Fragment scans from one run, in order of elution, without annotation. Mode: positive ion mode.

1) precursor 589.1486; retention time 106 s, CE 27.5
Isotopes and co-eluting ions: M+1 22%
589.1559|100.0;91.9538|19.6;335.9770|9.8;535.2644|9.8;351.2155|8.9;507.8292|8.8;170.8377|8.4;100.0362|8.1;95.8600|7.9;50.0611|6.0

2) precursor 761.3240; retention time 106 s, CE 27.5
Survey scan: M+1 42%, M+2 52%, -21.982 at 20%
761.3271|100.0;89.0599|51.0;133.0867|33.8;91.9498|17.2;255.2890|9.4;266.2014|9.4;524.4896|9.3;163.1691|8.6;268.1748|8.4

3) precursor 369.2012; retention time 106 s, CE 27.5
277.2168|100.0;279.0050|87.0;322.9948|79.6;295.2279|64.2;91.9539|46.1;91.9491|38.4;85.0288|37.2;125.0234|31.2;179.1989|30.0;132.1535|27.4

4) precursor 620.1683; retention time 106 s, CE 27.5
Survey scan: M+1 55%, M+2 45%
89.0600|100.0;91.9536|98.4;91.9488|90.0;87.0444|61.5;74.9038|50.9

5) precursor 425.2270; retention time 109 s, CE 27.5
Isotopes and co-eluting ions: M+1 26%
425.2322|100.0;91.9496|42.5;366.9441|28.3;189.2356|24.8;371.9106|24.5;373.8026|22.3;248.9563|22.3;50.0678|16.2

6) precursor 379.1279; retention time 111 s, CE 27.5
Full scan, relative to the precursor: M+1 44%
309.1700|100.0;91.9530|95.1;110.5988|59.2;222.5226|57.9;135.2179|56.8;100.2430|56.7;101.3000|56.5;81.6248|55.8;71.4897|55.4;54.4577|54.8

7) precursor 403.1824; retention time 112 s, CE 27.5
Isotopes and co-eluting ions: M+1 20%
403.1875|100.0;146.9823|52.3;257.2118|39.5;196.7877|4.2;91.9537|4.2;57.0705|3.9;195.0132|3.6;72.9759|3.4;65.0526|3.1;114.8851|3.0

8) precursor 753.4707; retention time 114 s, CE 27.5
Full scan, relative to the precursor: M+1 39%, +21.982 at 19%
753.4782|100.0;89.0599|50.9;91.9508|24.0;664.0266|19.6;405.0699|17.6;133.0859|17.2;541.2446|16.2;205.0110|14.7;368.7198|14.6;230.8581|14.2

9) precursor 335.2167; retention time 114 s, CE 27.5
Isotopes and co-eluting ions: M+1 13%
335.2202|100.0;91.9526|1.2;79.8683|0.5

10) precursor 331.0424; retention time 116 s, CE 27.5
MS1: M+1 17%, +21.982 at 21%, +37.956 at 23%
287.0567|100.0;243.0661|66.5;225.0557|63.8;91.9504|52.5;305.0669|50.5;72.0369|25.2

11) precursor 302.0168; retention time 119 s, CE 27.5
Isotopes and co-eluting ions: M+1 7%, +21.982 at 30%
112.0998|100.0;217.0281|27.8;70.0653|19.8;212.0246|17.7;188.7724|15.1

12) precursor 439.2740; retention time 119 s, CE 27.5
219.1750|100.0;221.1113|32.8;439.2786|10.0

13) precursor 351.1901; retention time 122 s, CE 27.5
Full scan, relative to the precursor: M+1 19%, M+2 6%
91.9497|100.0;263.0330|36.1;222.9016|32.8;241.0217|32.5;149.0862|32.3;50.9678|21.7

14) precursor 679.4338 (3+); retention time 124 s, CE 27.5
679.4413|100.0;343.7527|4.3;413.9499|4.2;236.0105|3.7;168.1660|3.0;196.2220|3.0

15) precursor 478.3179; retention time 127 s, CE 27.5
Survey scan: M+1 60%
478.3231|100.0;91.9533|8.9;91.9480|6.1;298.0820|3.3;233.0639|3.0;182.9712|3.0;148.9362|2.9;104.1069|2.8

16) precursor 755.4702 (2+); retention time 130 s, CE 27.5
755.4799|100.0;133.0865|69.5;1463.9474|19.3;626.9536|17.2;712.9449|16.3;309.2791|15.1;108.6241|14.6

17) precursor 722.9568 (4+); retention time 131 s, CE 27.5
1046.0753|100.0;1480.2673|92.3;1286.4968|86.3;1051.8571|83.3;588.4077|71.4;239.1473|56.8

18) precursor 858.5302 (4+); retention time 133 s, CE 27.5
490.2975|100.0;491.2949|89.6;309.2792|75.1;1172.1189|67.1;814.2842|66.4;583.4744|60.5;432.2211|50.9;509.0407|50.8;494.8177|47.8;281.4933|36.9

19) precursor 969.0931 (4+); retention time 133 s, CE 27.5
3093.7839|100.0;1812.5131|83.4;514.5755|74.7;766.6405|70.0;1323.8418|69.1;698.2667|68.4;716.6979|64.9;681.8929|63.4;846.1169|61.4;348.7943|54.6

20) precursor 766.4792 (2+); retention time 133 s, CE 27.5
133.0864|100.0;177.1126|26.2;303.7124|22.2;279.5545|21.8;305.1615|20.3;521.2491|20.3;750.1148|20.1;309.2782|19.6;961.2981|19.3;122.7468|18.2

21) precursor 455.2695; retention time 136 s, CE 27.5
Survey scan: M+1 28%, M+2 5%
219.1751|100.0;120.0812|24.4;237.1064|17.2;455.2743|9.5

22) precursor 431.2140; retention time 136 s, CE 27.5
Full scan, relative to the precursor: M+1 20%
431.2184|100.0;146.9823|63.1;285.2430|37.1;387.1913|3.4;91.9498|2.9

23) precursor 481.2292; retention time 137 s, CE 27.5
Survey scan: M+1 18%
481.2330|100.0;146.9825|54.2;104.1077|27.4;91.9513|27.2;184.0726|24.4;335.2572|19.3;81.9684|12.0;357.2415|11.6;235.0233|11.0

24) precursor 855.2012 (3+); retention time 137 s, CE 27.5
309.2795|100.0;177.1127|43.9;1595.4550|30.6;281.2498|29.5;687.1399|28.0;550.7308|27.9;1159.6162|27.8;1427.0627|24.8;283.1767|23.3;307.2624|20.8

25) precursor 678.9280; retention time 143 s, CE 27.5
89.0601|100.0;91.9485|67.2;133.0863|41.3;445.6916|34.9;544.1699|31.8;84.0230|28.2;87.0450|25.1

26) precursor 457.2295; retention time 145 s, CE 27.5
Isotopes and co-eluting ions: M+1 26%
457.2342|100.0;146.9823|51.8;311.2594|38.0;91.9520|17.6;210.0764|3.7;161.1361|3.2

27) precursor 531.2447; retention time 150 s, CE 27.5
531.2499|100.0;146.9822|96.2;91.9546|70.6;184.0743|65.6;304.2293|34.5;96.9140|29.9

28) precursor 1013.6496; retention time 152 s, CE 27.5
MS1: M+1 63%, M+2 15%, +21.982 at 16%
184.0739|100.0;104.1073|27.5;494.3259|13.7;520.3410|6.3;476.3160|4.2

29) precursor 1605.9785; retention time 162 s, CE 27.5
483.2509|100.0;542.3226|70.2;507.2499|44.2;484.2519|28.1;566.3257|27.1;543.3288|23.9;508.2562|18.7;146.9819|10.9;567.3290|10.0;1445.6649|8.8

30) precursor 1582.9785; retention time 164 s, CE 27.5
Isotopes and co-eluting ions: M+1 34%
483.2500|100.0;542.3233|61.0;484.2525|52.1;543.3259|36.8;544.3344|14.4;485.2567|14.3;184.0740|13.5;520.3450|12.0;146.9823|6.6

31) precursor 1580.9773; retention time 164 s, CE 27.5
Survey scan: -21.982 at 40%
483.2499|100.0;542.3240|66.7

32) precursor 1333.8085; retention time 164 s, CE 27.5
104.1073|100.0;483.2488|73.9;542.3243|35.7;507.2504|16.0;146.9822|10.3;566.3223|8.1;484.2533|7.6;543.3246|6.1

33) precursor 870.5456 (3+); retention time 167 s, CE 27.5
309.2797|100.0;310.2835|22.5;283.1763|9.4;327.2008|9.1;239.1497|7.2;307.2640|7.0;221.1392|7.0;371.2290|6.8;283.2644|6.0;419.2289|4.4

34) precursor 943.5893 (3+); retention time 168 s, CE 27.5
309.2795|100.0;310.2828|19.3;283.1758|7.2;327.2032|5.8;221.1392|5.3;371.2290|4.9;419.2306|4.1

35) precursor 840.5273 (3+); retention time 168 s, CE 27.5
309.2796|100.0;177.1128|26.7;307.2650|12.6;239.1497|8.3;310.2826|7.8;283.1759|6.6;175.0975|6.4;375.2025|6.3;287.1497|5.6;419.2289|5.5

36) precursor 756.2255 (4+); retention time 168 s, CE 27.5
309.2795|100.0;310.2849|10.5;283.2647|10.3;327.2024|9.4;283.1780|9.2;239.1495|7.6;307.2637|7.2;287.1503|5.9;221.1403|5.3;309.3144|5.3

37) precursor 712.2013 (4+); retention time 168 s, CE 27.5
309.2796|100.0;310.2840|17.3;283.2652|16.6;307.2635|16.6;331.1766|9.9;2496.5042|9.8;1237.8413|9.6;2394.2876|9.1;415.2560|8.4;239.1513|7.6

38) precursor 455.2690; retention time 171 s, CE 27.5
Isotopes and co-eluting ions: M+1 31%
399.2115|100.0;235.0907|81.0;236.0985|72.8;203.1186|48.8;120.0812|32.0;85.0526|23.8;152.0534|18.5;146.0603|15.7;189.1028|12.6;343.1477|6.8

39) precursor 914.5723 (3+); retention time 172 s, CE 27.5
309.2796|100.0;310.2830|23.5;327.2024|6.5;371.2292|5.9;415.2559|5.4;283.1767|5.2;221.1393|4.9;239.1496|4.4

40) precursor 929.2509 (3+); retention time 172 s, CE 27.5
309.2795|100.0;310.2824|23.2;327.2021|6.5;283.1760|4.9

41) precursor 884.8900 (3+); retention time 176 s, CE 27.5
309.2797|100.0;310.2832|16.1;283.1758|6.2;239.1498|5.3;327.2024|5.3;375.2021|4.4;371.2278|4.1

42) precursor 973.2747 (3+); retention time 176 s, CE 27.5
309.2796|100.0;310.2827|19.0;283.1750|4.5;371.2292|4.4;327.2028|4.3

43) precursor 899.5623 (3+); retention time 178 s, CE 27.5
309.2795|100.0;310.2828|15.9;283.1760|6.2;327.2024|5.8;239.1491|4.8

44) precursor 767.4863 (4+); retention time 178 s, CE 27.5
309.2797|100.0;310.2826|20.7;283.1772|6.4;239.1495|6.3;283.2646|5.5;287.1506|5.0;371.2284|4.8

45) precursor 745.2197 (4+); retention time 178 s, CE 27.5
309.2795|100.0;310.2838|16.2;283.1761|8.3;327.2026|5.2;371.2286|5.1;283.2630|4.5;287.1503|4.3

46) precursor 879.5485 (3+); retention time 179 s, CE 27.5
309.2796|100.0;310.2831|23.3;283.1752|6.4;239.1495|5.2;371.2290|4.8;184.0736|4.2

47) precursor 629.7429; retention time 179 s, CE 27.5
91.9485|100.0;89.0600|94.4;133.0870|87.5;91.9544|79.5;351.2023|48.1;563.2996|46.4;451.8108|45.8;172.9872|41.8;585.4280|41.8;87.0447|40.0

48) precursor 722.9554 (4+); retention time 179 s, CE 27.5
309.2794|100.0;310.2825|11.4;283.1756|9.3;2507.6250|8.9;327.2013|8.3;221.1395|7.4;1245.2899|7.4;283.2645|7.2;415.2531|6.8;1186.5729|6.5

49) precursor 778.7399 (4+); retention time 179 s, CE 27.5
309.2793|100.0;310.2827|25.0;371.2298|7.5;283.1767|6.0;327.2022|5.2;221.1387|4.8;283.2626|4.5;2177.9771|4.1;415.2595|4.1

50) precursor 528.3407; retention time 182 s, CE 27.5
184.0739|100.0;528.3465|23.3;86.0967|16.2;387.2907|4.4;104.1073|4.1;125.0003|4.1

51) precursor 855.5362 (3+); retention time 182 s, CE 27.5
309.2795|100.0;177.1126|16.7;310.2827|16.6;283.1759|6.0;239.1490|5.7;327.2020|5.6

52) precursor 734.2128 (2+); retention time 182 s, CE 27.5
133.0864|100.0;309.2794|90.3;177.1129|25.4;310.2821|20.6;131.0707|9.1;137.0602|8.0;111.0447|6.9;113.0601|6.4;503.3083|6.3;195.1238|6.3

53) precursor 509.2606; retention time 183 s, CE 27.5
184.0739|100.0;104.1073|72.1;185.0772|27.5;105.1106|15.7;91.9489|13.0;491.3358|10.5;91.9539|10.5;412.8959|7.7;250.0853|7.1;143.1458|6.6

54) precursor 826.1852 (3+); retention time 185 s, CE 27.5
309.2796|100.0;177.1126|20.7;310.2837|15.0;307.2635|9.9;283.1757|7.2;239.1499|6.0;371.2315|5.3;327.2035|4.9;287.1505|4.3;175.0975|4.2

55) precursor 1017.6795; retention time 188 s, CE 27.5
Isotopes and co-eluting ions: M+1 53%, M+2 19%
184.0739|100.0;104.1073|26.7;496.3414|14.0;522.3571|6.1;478.3313|4.3

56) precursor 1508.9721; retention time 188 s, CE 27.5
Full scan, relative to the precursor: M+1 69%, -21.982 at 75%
104.1073|100.0;459.2495|90.7;518.3234|82.4;146.9821|4.1

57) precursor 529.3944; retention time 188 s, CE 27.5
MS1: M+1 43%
184.0740|100.0;104.1073|9.9;86.0966|4.7

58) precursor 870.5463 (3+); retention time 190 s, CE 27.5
309.2795|100.0;310.2830|23.5;283.1761|7.2;327.2017|4.7;239.1493|4.2

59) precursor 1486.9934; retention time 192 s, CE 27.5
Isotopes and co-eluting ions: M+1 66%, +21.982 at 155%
496.3423|100.0;184.0739|80.7;104.1074|63.6;478.3297|19.0;771.2594|4.6;362.1658|4.4;533.2709|4.4;166.9842|4.3;244.8231|4.3;191.1162|4.0

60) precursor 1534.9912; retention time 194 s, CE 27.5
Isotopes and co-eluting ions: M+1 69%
459.2501|100.0;518.3242|88.4;485.2670|46.3;544.3396|39.6;1391.7498|10.4;146.9814|8.2;151.9470|7.9;113.0344|7.7;245.7320|7.2;408.1469|7.1

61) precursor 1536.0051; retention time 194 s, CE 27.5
459.2489|100.0;518.3220|86.6;485.2624|62.1;544.3378|47.6;519.3244|38.3;460.2534|25.8;486.2642|22.1;545.3416|13.3;659.5739|12.6;701.0954|12.2

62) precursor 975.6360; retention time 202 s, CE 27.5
91.9538|100.0;104.1069|60.8;91.9477|57.6;89.0599|46.4;669.6669|35.1;916.0862|30.5;255.9899|30.4;184.0739|29.7;406.3371|27.9;107.9728|25.1

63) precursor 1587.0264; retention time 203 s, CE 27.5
485.2649|100.0;544.3391|78.7

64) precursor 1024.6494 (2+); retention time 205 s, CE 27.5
309.2794|100.0;485.2658|30.2;486.2698|24.3;545.3427|24.2;544.3393|19.4;184.0744|13.0;529.4025|11.6;496.3441|10.4;177.1129|7.6;309.3144|4.3

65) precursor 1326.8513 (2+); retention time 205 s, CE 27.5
544.3381|100.0;485.2654|79.3;545.3426|19.5;486.2692|13.9;570.3582|9.0;1537.6958|7.9;214.2295|5.4;258.9064|5.3;292.4433|5.1;211.9257|4.7

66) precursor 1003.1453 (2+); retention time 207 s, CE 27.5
309.2794|100.0;310.2825|17.7;177.1130|8.8

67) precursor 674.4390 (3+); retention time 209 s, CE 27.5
309.2794|100.0;310.2825|20.3;177.1124|14.6;283.1748|4.3

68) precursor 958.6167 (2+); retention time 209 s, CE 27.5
309.2794|100.0;133.0863|26.1;310.2828|16.1;177.1128|10.8

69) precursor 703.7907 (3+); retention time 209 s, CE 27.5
309.2796|100.0;310.2825|19.0;177.1130|13.9

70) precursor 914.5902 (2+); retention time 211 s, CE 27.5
309.2796|100.0;133.0863|31.4;177.1127|9.8

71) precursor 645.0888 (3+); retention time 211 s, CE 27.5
309.2795|100.0;133.0863|37.5;310.2829|20.6;177.1131|15.5;286.9905|6.0;221.1386|5.0;283.2621|4.1

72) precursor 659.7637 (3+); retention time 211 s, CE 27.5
309.2794|100.0;177.1126|15.1;310.2824|11.7;283.1762|4.3;221.1391|4.1

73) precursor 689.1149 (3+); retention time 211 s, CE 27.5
309.2794|100.0;310.2827|21.0;177.1128|15.1;283.1770|4.8

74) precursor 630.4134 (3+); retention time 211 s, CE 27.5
309.2793|100.0;133.0864|45.2;310.2823|25.1;177.1121|17.7;1632.0221|6.1;415.2513|5.6;1043.0443|5.4;283.2644|5.2;131.0703|5.0;712.7503|5.0

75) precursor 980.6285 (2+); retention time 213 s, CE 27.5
309.2795|100.0;310.2835|18.7;177.1119|9.1

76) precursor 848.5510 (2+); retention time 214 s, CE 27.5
309.2796|100.0;133.0863|30.7;177.1124|9.6;310.2835|4.2

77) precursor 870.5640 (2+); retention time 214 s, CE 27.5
309.2797|100.0;133.0864|30.5;177.1127|10.1;310.2831|4.7

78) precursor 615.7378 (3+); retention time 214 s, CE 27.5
557.1647|100.0;309.2794|78.2;133.0862|37.0;657.2098|35.3;177.1123|16.2;498.1547|12.2;602.8292|8.2;310.2829|7.9;631.0935|7.7;420.0730|7.6

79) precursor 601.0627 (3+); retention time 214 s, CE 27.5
309.2803|100.0;133.0863|47.6;808.1278|46.8;1134.5870|28.7;379.2846|23.5;261.7549|18.8;165.0676|17.2;196.4749|16.4;155.1771|16.1;155.6934|16.0

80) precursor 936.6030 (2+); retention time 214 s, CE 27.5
309.2795|100.0;133.0863|27.5;177.1125|8.8

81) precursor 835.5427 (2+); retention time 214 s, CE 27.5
283.2635|100.0;133.0863|33.8;309.2799|11.2;736.5499|8.5;447.7466|7.5;488.5132|6.4;177.1124|6.3;209.5284|6.3;197.4761|6.1;311.2927|6.1

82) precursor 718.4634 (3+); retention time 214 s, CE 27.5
309.2794|100.0;177.1122|14.8;310.2838|13.5;1886.8909|7.0;778.4619|6.4;850.9426|5.6;440.2414|5.5;618.3197|5.2;507.2801|5.2;157.0864|5.0

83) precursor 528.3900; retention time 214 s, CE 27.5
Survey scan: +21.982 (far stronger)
184.0737|100.0;104.1075|75.6;91.9539|15.5;335.3827|9.6;229.2326|8.5;328.0808|8.5;401.2898|8.4;227.9346|8.3;469.2708|8.3;304.8393|8.2

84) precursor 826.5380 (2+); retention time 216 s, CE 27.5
309.2795|100.0;133.0864|28.8;177.1126|10.1;310.2823|4.5

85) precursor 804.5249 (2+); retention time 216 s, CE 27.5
309.2794|100.0;133.0863|32.2;177.1125|10.3

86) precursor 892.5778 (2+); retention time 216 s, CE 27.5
309.2795|100.0;133.0863|29.6;310.2828|23.2;177.1127|9.7

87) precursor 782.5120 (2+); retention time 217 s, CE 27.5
309.2795|100.0;133.0863|40.6;177.1128|12.5;310.2825|4.7

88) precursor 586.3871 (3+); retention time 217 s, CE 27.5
527.2544|100.0;309.2787|14.3;518.3194|13.1;681.0795|10.4;1682.6434|10.3;701.6357|9.8;1211.9066|9.7;453.7431|9.7;960.4517|9.6;327.9871|8.9

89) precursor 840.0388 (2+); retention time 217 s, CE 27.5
309.2794|100.0;133.0863|35.9;310.2820|16.8;177.1122|9.1;309.3150|5.7

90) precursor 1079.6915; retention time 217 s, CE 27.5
104.1073|100.0;91.9510|58.8;473.2627|30.0;511.2791|24.8;570.3544|19.3;408.7171|14.3;327.8617|13.3;248.9379|13.1;111.0643|12.0;113.8789|11.7

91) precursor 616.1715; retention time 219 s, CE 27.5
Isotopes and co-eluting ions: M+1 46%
616.1788|100.0;557.1652|29.0;89.0602|3.0;309.2791|1.8;61.9069|1.7;91.9521|1.3

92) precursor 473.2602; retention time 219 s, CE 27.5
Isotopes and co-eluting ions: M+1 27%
473.2654|100.0;91.9522|42.7;146.9824|36.7;327.2900|24.0;471.1544|10.9;299.8479|9.2

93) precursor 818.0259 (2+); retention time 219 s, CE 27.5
309.2794|100.0;133.0862|33.3;310.2832|21.9;177.1124|11.7;1062.3796|4.1

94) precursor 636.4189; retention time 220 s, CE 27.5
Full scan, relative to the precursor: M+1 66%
184.0739|100.0;91.9536|6.3;91.9487|4.6;86.0967|4.2

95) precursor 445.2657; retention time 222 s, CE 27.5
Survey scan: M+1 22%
445.2718|100.0;91.9485|26.9;91.9543|23.1;270.1068|15.8;435.2510|14.6;127.9885|14.2;272.0183|13.0;136.9896|12.0

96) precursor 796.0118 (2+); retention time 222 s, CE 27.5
309.2794|100.0;133.0864|43.4;310.2827|19.4;177.1126|7.8;137.0601|5.0;645.0790|4.9

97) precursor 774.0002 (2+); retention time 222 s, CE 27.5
309.2798|100.0;133.0864|38.0;310.2832|21.1;177.1124|13.4;111.0438|5.4;331.1767|5.3;155.0700|4.9;375.2014|4.4;137.0601|4.3;1037.7803|4.2

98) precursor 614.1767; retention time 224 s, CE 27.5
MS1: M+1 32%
614.1821|100.0;555.1680|31.6;91.9496|10.3;89.0602|7.7;179.0166|6.5;91.9541|6.4;153.1674|6.3;485.0082|6.2;338.0626|6.1;190.2174|6.0

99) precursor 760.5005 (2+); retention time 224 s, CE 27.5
309.2796|100.0;133.0863|37.0;177.1125|10.0

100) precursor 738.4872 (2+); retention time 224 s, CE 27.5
309.2796|100.0;133.0864|42.8;184.0738|10.3;177.1134|8.9;287.1498|4.9;310.2834|4.6;155.0710|4.3;331.1774|4.2;243.1236|4.1

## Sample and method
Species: Mus musculus
Instrument: Thermo Q Exactive Orbitrap
Study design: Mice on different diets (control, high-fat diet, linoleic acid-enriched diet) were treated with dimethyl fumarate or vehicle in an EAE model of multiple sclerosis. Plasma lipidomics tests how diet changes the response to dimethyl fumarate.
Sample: treatment: dimethyl fumarate; medium: linoleic acid-enriched diet; material: blood plasma; sample source: Plasma; diet: LA
Data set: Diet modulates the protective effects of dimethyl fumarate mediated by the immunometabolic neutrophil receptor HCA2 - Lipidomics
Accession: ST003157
